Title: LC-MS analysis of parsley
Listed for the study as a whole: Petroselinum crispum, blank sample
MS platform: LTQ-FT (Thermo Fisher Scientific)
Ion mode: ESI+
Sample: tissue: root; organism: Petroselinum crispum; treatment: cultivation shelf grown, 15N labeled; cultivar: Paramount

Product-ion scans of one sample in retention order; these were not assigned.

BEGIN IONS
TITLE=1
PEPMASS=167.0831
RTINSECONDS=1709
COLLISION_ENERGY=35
121.002 100
149.037 6
END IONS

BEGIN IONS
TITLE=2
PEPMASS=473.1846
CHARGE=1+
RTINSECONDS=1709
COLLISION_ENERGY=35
167.153 41
289.023 31
307.076 21
311.169 29
355.130 100
385.320 20
397.129 20
427.134 28
428.155 34
454.996 65
END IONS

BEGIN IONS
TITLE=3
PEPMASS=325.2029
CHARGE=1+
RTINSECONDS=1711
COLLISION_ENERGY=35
235.127 47
253.099 38
268.216 5
269.258 5
307.207 100
END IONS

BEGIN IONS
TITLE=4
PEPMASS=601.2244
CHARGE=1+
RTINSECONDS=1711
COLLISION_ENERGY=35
248.956 52
299.102 100
439.330 64
453.209 35
454.387 56
461.146 38
558.970 60
565.622 62
582.263 45
592.666 50
END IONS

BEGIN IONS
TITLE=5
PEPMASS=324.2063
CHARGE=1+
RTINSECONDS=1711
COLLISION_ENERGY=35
212.148 3
234.096 6
235.185 12
252.140 10
253.132 4
268.162 100
306.215 27
307.232 13
END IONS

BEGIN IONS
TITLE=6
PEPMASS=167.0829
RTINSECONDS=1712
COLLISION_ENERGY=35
120.992 100
149.025 6
END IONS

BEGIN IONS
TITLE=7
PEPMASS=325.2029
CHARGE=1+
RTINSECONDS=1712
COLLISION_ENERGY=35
235.142 46
236.176 12
253.153 40
254.155 9
269.226 4
307.279 100
308.264 31
END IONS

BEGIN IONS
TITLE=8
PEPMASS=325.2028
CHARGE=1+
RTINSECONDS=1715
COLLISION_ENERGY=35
235.199 45
253.086 36
307.205 100
END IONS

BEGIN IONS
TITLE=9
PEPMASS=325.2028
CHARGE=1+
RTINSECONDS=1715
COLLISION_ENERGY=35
235.132 46
236.177 11
253.217 41
254.193 8
307.272 100
308.257 26
END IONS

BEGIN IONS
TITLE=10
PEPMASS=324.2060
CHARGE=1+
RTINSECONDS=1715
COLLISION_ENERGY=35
212.054 3
234.169 19
235.160 33
252.147 32
253.110 16
268.172 100
306.217 76
307.249 37
END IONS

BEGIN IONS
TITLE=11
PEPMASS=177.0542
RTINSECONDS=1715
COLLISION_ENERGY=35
144.972 100
END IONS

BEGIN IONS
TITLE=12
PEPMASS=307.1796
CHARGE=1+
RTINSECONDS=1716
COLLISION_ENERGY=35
157.027 3
177.011 2
235.102 100
END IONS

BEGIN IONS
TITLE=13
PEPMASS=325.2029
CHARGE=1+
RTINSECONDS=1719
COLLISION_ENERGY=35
235.120 45
249.212 3
253.111 36
307.219 100
END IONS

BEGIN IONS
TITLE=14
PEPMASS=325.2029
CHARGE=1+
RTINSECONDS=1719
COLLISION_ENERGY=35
177.112 2
235.128 47
236.167 13
249.199 3
253.167 37
254.213 10
269.192 3
307.238 100
308.234 36
END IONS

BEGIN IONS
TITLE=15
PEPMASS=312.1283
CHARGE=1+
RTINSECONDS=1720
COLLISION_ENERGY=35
104.985 3
230.945 23
249.168 7
259.128 5
276.922 100
END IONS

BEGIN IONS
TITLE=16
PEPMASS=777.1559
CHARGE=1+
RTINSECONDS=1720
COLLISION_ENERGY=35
559.334 5
570.435 9
571.213 37
646.461 29
647.295 100
683.241 3
700.582 4
701.271 17
758.576 3
759.398 7
END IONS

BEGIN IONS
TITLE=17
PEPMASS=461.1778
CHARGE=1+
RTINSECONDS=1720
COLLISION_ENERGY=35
149.059 3
166.972 100
247.173 2
314.160 9
443.235 3
END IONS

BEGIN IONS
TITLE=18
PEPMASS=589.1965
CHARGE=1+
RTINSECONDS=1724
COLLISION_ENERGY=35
285.072 63
323.161 32
337.241 73
426.401 40
452.920 87
459.347 45
545.428 39
553.339 59
571.086 100
580.637 34
END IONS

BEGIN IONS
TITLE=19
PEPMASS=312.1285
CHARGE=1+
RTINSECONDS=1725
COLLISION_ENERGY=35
104.986 3
127.037 2
230.998 24
248.888 11
259.122 5
276.884 100
END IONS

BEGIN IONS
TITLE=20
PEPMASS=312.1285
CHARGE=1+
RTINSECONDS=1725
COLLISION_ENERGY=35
105.037 3
183.123 10
230.983 26
232.027 2
248.927 12
259.057 6
276.924 100
277.945 11
END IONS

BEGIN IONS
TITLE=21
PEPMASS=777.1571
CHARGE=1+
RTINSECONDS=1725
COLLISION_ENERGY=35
553.166 3
559.262 5
570.152 6
571.232 42
646.434 28
647.274 100
683.213 3
700.265 3
701.334 18
759.371 9
END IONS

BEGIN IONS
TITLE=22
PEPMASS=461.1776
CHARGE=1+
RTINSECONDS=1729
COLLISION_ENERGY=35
167.020 100
314.186 2
END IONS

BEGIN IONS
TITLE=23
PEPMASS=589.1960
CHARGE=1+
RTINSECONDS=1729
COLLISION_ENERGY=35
337.257 27
440.653 35
457.330 24
459.176 55
464.363 19
523.203 18
525.058 35
543.600 25
545.425 35
571.408 100
END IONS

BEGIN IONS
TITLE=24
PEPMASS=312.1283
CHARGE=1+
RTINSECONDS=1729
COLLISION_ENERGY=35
104.911 3
230.967 24
248.836 11
259.006 6
276.876 100
END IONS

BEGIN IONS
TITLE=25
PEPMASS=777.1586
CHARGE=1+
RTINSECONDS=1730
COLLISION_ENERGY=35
559.261 4
570.443 7
571.216 37
629.247 3
646.524 27
647.246 100
683.272 3
700.258 3
701.309 18
759.306 8
END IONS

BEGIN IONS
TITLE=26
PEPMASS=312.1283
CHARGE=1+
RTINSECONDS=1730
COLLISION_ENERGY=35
104.990 3
165.073 3
183.053 16
230.988 25
248.922 10
258.995 6
267.168 2
276.907 100
277.954 13
END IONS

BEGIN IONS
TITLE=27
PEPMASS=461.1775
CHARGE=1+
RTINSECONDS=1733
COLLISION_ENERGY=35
167.029 100
168.054 6
314.081 2
END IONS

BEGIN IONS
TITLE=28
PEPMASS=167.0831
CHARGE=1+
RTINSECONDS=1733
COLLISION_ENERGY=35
121.009 100
149.002 5
END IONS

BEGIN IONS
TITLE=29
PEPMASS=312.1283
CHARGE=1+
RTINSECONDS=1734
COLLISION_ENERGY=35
105.044 3
164.986 4
183.039 20
230.932 24
232.081 3
248.997 11
259.104 6
276.898 100
277.990 11
295.183 2
END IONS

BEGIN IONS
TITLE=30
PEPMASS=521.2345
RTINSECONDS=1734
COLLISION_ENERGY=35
167.077 100
299.189 4
373.221 4
387.277 4
389.085 3
391.268 20
477.355 2
485.296 3
502.413 6
503.268 5
END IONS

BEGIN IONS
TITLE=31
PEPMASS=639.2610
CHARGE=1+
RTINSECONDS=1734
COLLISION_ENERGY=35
291.226 30
293.116 32
296.756 17
320.844 100
338.912 67
463.138 23
472.550 59
545.180 14
621.384 41
626.679 24
END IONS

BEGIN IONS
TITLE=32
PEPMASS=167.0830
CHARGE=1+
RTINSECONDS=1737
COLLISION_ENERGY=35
121.001 100
148.999 5
END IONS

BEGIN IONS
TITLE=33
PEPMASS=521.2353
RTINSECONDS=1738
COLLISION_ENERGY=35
167.149 100
299.052 4
387.229 7
391.223 14
433.404 4
463.271 3
475.468 2
503.340 4
END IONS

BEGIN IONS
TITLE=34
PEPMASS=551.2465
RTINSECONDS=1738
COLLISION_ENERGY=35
167.017 100
222.986 5
252.891 15
294.915 5
299.227 19
341.067 3
384.157 6
418.737 5
533.198 14
535.949 4
END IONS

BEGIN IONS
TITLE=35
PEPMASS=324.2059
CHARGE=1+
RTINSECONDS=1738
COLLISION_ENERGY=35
212.131 3
235.117 2
268.172 100
306.222 7
307.296 3
END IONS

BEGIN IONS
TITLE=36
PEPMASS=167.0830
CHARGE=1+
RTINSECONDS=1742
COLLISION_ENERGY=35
120.999 100
148.961 5
END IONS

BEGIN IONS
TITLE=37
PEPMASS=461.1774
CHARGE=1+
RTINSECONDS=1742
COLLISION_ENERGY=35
167.043 100
168.051 9
END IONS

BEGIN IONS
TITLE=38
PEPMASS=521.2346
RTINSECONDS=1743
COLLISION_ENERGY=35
167.120 100
299.122 10
336.974 4
355.155 11
387.226 5
391.346 19
399.131 5
401.304 4
478.108 6
503.201 12
END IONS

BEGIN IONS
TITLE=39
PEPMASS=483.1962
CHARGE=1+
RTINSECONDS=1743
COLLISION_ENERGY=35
166.986 100
303.352 2
317.103 4
321.179 10
439.252 3
465.127 20
474.248 2
END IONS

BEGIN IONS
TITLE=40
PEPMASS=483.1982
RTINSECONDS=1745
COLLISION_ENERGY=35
167.004 100
321.274 3
336.150 2
439.205 2
447.218 2
464.517 2
465.251 12
END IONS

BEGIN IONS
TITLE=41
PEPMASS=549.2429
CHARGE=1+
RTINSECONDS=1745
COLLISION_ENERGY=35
203.148 14
221.036 91
329.129 10
383.232 100
387.298 9
401.392 10
475.990 15
491.095 9
513.289 10
531.166 55
END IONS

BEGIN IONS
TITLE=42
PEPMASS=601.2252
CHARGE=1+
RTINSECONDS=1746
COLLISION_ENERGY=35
299.318 37
337.328 39
439.310 100
450.711 36
453.866 37
563.880 27
565.506 38
575.654 28
582.522 73
583.353 25
END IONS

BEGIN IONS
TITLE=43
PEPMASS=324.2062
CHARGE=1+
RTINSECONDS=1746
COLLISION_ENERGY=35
149.150 2
157.055 4
177.026 5
212.166 3
235.120 28
249.134 11
253.243 17
268.158 100
269.248 32
307.185 72
END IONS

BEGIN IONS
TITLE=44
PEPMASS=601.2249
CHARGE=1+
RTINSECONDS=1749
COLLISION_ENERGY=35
255.196 34
299.135 55
373.399 29
454.226 32
469.325 30
471.457 43
487.454 43
495.117 36
582.572 43
583.523 100
END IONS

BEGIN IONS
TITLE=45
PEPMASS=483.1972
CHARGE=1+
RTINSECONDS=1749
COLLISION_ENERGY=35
167.041 100
305.271 3
313.389 3
321.118 3
325.322 4
349.015 4
407.180 4
437.219 5
439.218 5
465.110 42
END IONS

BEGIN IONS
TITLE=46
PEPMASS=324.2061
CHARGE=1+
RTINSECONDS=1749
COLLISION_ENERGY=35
149.143 5
157.160 9
177.023 13
235.120 31
249.142 28
253.277 9
267.152 7
268.212 66
269.270 21
307.225 100
END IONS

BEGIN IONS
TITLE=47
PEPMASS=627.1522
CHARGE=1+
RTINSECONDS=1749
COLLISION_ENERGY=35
349.109 11
395.316 6
450.353 8
477.138 5
497.271 9
539.237 100
559.656 10
562.952 5
608.416 6
609.475 8
END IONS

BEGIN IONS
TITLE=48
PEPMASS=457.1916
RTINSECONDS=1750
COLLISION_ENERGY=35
280.935 19
295.075 18
320.863 92
335.232 20
339.003 69
367.288 26
399.227 21
411.201 16
413.253 49
439.266 100
END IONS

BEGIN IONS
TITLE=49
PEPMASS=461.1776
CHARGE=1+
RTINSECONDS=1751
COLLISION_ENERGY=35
166.991 100
314.112 4
443.263 4
END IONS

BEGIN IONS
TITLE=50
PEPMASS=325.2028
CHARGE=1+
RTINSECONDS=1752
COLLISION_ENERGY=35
149.189 5
157.054 11
177.128 16
235.191 30
249.128 34
253.246 4
267.132 8
268.212 12
269.254 6
307.214 100
END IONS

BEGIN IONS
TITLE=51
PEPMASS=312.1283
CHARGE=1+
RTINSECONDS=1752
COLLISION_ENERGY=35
104.942 3
127.047 2
230.963 29
248.938 13
259.063 6
277.051 100
END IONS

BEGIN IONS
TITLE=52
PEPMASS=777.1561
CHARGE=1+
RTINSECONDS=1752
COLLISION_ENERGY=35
559.337 5
570.402 6
571.223 36
629.198 3
646.219 14
647.263 100
683.404 3
701.224 17
758.512 2
759.376 9
END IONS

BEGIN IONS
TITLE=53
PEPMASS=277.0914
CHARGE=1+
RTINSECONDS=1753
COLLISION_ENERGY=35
127.063 15
187.098 9
196.209 20
231.045 85
233.078 7
235.146 100
241.142 11
246.211 18
259.100 88
268.093 30
END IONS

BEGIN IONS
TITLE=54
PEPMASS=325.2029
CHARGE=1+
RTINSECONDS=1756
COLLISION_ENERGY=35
149.125 7
157.120 14
177.040 17
235.163 33
236.147 7
249.153 38
250.172 8
267.181 9
307.247 100
308.235 26
END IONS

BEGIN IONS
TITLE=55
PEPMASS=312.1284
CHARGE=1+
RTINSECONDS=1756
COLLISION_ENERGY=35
104.973 2
230.990 23
248.314 2
248.943 9
259.098 6
276.915 100
END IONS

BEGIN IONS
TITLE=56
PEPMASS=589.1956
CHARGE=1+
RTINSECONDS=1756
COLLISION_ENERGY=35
365.241 63
397.091 37
405.431 31
457.212 46
459.327 60
502.255 30
514.572 42
543.693 32
552.291 76
571.591 100
END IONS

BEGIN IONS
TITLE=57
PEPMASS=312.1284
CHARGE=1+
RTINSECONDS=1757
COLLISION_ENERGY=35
105.056 4
127.024 2
165.011 3
183.019 13
230.954 25
232.061 3
248.933 11
259.133 6
276.850 100
277.990 14
END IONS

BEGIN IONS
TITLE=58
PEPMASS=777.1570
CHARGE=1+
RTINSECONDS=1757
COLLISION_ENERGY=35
553.169 3
559.380 4
570.376 6
571.238 32
629.333 4
646.256 16
647.256 100
701.354 15
758.573 3
759.425 8
END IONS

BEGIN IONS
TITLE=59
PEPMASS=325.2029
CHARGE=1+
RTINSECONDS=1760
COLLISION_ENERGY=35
149.152 6
157.125 14
177.043 17
235.196 32
236.254 6
249.183 36
250.198 7
267.185 9
307.262 100
308.280 23
END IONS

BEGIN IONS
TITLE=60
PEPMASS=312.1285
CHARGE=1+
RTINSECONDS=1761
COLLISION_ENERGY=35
104.998 3
231.118 22
249.116 12
259.118 6
276.906 100
END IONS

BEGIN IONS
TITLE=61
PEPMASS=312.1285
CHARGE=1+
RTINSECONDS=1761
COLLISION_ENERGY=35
104.912 4
165.007 5
183.015 28
230.953 24
232.056 3
248.989 12
258.986 5
276.901 100
277.985 13
295.245 3
END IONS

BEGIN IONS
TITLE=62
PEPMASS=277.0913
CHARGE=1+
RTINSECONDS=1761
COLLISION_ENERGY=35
127.027 33
186.900 21
189.061 10
196.112 47
230.983 100
235.215 90
246.101 21
249.009 10
259.063 94
268.111 39
END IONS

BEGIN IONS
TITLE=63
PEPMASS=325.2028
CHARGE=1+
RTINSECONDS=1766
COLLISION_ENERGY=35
157.089 15
177.038 17
235.122 32
236.152 10
249.124 36
250.161 14
267.179 9
269.192 11
307.236 100
308.247 44
END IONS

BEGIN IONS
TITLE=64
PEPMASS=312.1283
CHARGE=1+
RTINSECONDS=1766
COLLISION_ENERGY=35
104.938 4
137.129 4
164.970 7
183.051 43
230.948 27
248.953 13
259.002 6
276.885 100
277.944 16
295.128 8
END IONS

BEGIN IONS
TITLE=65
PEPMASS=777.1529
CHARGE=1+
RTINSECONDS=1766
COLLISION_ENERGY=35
311.052 7
553.235 3
559.408 7
570.643 8
571.311 39
629.006 4
646.276 13
647.261 100
701.367 16
759.264 14
END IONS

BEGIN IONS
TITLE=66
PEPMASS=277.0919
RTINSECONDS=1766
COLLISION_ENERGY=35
127.070 14
187.005 8
196.120 16
204.760 21
211.037 8
230.901 60
235.202 100
246.279 19
259.003 77
268.086 29
END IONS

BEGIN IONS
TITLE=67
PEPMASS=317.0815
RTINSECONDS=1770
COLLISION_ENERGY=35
123.000 100
173.043 4
185.102 17
195.115 35
231.056 5
252.186 4
271.034 5
273.169 37
281.177 6
299.129 30
END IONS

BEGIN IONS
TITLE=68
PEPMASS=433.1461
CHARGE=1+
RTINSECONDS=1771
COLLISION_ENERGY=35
139.037 30
258.956 9
265.158 10
271.199 23
283.226 11
285.176 30
294.993 25
301.070 100
325.343 10
415.196 47
END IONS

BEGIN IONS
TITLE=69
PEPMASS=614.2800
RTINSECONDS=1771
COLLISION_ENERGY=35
277.240 38
287.266 35
391.317 100
409.200 64
410.234 26
450.704 33
477.288 25
481.054 31
595.327 98
596.863 50
END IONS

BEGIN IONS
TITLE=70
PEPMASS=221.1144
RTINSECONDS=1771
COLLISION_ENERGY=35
73.035 2
90.969 38
117.037 5
133.144 2
175.133 10
185.074 28
203.103 100
END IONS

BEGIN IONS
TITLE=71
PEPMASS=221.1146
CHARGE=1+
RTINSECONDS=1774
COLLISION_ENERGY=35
72.987 3
90.958 38
117.065 4
175.130 5
185.075 27
203.021 100
END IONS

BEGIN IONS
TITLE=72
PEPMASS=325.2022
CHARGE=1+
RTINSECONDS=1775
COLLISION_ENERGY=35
149.117 4
157.080 9
177.136 10
235.131 23
249.131 22
253.253 5
267.257 7
268.219 100
269.223 25
307.196 80
END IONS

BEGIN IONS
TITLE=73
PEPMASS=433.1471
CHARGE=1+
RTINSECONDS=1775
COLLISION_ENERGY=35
139.078 27
247.205 16
265.042 12
271.122 20
283.003 13
285.242 24
295.127 13
301.137 100
325.285 25
415.268 71
END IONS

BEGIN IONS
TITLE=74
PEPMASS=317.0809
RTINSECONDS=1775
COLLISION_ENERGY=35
122.965 100
173.032 6
185.126 54
195.030 32
271.127 10
273.158 26
275.724 7
281.154 12
289.129 6
299.302 25
END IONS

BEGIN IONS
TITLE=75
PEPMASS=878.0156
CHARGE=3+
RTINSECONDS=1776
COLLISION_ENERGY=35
332.019 38
432.189 93
622.965 89
627.347 87
693.740 35
697.280 39
728.228 38
787.382 45
802.698 100
985.717 54
END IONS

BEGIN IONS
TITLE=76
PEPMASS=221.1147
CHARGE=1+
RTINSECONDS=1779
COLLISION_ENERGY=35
73.034 2
90.965 41
117.070 5
175.122 4
185.080 26
203.063 100
END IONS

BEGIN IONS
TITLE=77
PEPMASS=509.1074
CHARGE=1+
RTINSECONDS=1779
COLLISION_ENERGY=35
170.956 73
261.113 100
303.073 6
347.195 6
351.296 5
379.402 3
423.024 3
455.215 4
473.277 25
491.179 41
END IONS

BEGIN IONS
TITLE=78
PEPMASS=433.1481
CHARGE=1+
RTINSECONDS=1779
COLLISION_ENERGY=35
139.042 43
181.030 14
271.056 35
283.141 24
285.222 22
295.084 19
301.088 100
325.241 45
414.118 15
415.299 90
END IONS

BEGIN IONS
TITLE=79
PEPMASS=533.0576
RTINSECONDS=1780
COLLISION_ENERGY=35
319.111 5
349.066 14
353.127 11
355.109 15
357.289 5
401.274 4
451.114 5
457.098 24
469.167 4
486.921 100
END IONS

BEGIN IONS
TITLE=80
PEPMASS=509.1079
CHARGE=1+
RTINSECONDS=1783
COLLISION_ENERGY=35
170.946 72
261.100 100
303.183 6
347.151 5
351.105 7
379.391 4
423.175 2
455.215 6
473.247 30
491.169 48
END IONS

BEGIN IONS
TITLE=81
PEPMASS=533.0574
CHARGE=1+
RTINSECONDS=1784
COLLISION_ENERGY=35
319.084 4
334.917 5
349.067 15
352.959 14
355.068 19
401.115 7
451.033 5
457.046 21
487.027 100
514.982 8
END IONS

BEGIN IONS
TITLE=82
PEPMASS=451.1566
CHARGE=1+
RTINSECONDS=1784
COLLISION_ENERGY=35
139.042 18
295.115 27
301.078 45
319.101 100
320.132 27
321.244 28
357.088 24
432.241 38
433.086 78
441.522 19
END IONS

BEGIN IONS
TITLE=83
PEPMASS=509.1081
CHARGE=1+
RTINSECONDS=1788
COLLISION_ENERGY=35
171.029 71
261.087 100
303.173 7
343.175 3
347.162 3
351.088 6
455.205 7
473.176 18
490.693 14
491.391 39
END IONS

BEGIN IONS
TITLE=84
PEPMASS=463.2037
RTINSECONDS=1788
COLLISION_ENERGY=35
217.181 4
243.076 100
301.203 3
311.228 3
315.277 6
329.244 19
333.100 3
426.784 5
444.504 3
445.231 18
END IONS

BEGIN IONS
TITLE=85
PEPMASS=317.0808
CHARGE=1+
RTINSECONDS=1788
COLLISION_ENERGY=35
122.934 100
151.115 2
155.090 15
195.018 43
271.142 5
273.157 3
276.194 6
281.055 5
299.047 21
308.207 4
END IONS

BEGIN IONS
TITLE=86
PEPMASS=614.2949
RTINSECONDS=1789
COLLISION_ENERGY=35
310.135 27
397.994 83
403.273 55
451.306 53
481.706 45
483.970 38
579.584 41
595.424 100
596.383 67
604.267 45
END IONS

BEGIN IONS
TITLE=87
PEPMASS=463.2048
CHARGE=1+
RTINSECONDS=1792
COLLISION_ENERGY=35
215.041 3
217.142 6
243.135 100
257.174 2
315.156 2
329.331 16
333.161 5
427.277 4
445.158 21
448.138 2
END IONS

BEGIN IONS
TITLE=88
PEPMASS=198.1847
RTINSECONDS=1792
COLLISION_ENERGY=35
69.007 53
81.032 43
82.947 87
93.045 39
94.970 54
96.970 100
100.105 33
106.979 58
111.018 31
121.016 68
END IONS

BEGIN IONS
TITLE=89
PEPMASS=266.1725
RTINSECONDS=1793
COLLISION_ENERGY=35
154.915 13
164.200 11
190.125 13
220.124 83
221.143 85
224.886 44
238.071 100
242.768 11
248.226 52
256.908 31
END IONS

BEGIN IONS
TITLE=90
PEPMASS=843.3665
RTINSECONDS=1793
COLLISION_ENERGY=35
447.254 45
488.567 16
578.498 23
579.362 100
621.445 39
657.701 11
710.962 33
711.574 53
753.415 30
825.527 15
END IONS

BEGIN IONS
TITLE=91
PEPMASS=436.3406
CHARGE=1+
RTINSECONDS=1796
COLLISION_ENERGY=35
206.210 2
275.242 3
304.013 3
306.170 4
307.145 2
390.336 11
391.046 100
400.207 4
418.162 18
419.267 3
END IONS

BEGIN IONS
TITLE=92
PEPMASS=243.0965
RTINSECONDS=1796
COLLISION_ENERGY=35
113.014 38
153.003 45
171.089 4
197.213 2
201.994 6
225.127 100
END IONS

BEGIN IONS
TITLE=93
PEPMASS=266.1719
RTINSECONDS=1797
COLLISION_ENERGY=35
163.052 8
164.103 15
219.156 7
220.158 43
221.222 50
224.856 10
230.273 7
237.074 14
238.226 100
248.078 31
END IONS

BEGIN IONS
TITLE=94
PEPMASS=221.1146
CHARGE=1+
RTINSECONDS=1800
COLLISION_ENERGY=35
72.932 3
90.921 39
117.004 5
175.020 5
185.028 26
203.041 100
END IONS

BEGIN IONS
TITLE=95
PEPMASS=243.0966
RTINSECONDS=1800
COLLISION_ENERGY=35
113.012 33
153.057 41
171.063 3
197.063 2
202.014 5
225.087 100
END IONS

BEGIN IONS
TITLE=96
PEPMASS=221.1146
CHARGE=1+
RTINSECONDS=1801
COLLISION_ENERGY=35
90.949 60
92.026 9
117.023 7
152.028 4
175.054 4
176.074 4
185.090 28
186.135 22
203.073 100
204.073 73
END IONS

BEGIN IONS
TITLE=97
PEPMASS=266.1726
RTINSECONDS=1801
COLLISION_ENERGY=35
164.089 27
192.106 4
208.104 8
220.102 84
221.113 65
224.891 11
229.905 4
238.125 100
248.160 28
253.909 3
END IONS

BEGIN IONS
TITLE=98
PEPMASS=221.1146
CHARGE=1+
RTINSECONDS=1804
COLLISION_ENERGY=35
72.909 3
91.015 42
116.951 4
175.117 5
185.130 26
203.039 100
END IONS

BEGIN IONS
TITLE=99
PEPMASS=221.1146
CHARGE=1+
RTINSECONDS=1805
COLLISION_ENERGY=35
72.980 4
90.957 68
91.963 15
116.903 7
152.077 5
175.164 6
185.073 25
186.135 27
203.082 87
204.154 100
END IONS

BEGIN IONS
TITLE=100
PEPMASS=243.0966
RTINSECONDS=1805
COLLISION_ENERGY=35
112.930 42
152.964 45
171.002 3
201.919 5
225.048 100
END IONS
